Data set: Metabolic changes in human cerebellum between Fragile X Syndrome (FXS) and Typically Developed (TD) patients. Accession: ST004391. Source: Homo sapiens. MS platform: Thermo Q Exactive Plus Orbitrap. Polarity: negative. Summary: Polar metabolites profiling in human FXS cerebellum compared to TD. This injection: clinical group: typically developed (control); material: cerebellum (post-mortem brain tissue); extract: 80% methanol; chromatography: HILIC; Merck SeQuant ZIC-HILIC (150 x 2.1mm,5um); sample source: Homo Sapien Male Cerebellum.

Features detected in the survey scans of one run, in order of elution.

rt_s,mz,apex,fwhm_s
504,204.976,1.0e5,13
504,364.089,6.3e4,9
504,95.979,5.9e4,129
504,272.935,5.9e4,6
504,225.061,4.0e4,19
504,197.937,3.3e4,14
504,305.063,3.1e4,14
504,109.076,3.0e4,19
504,220.147,2.7e4,27
504,291.953,1.2e5,20
504,313.072,5.2e4,8
506,90.932,2.1e5,33
506,273.943,1.2e5,24
506,123.044,1.1e5,201
506,163.999,6.8e4,19
506,168.970,4.1e4,9
506,441.035,4.0e4,7
506,83.013,3.9e4,29
506,168.049,3.0e4,17
506,100.003,2.8e4,16
506,278.043,4.3e4,8
506,255.932,3.6e4,20
507,208.985,1.3e5,9
507,312.937,8.2e4,13
507,285.073,5.6e4,12
507,153.027,5.0e4,10
507,263.925,4.8e4,9
507,249.055,4.0e4,10
507,111.044,2.6e4,17
507,341.109,2.0e5,13
507,459.045,4.3e4,16
509,682.129,1.5e5,15
509,99.044,7.5e4,23
509,335.053,4.6e4,6
509,94.992,2.8e4,20
510,234.872,1.3e5,18
510,144.915,2.6e4,22
510,404.105,9.2e4,12
511,90.932,2.2e5,17
511,240.871,2.1e5,17
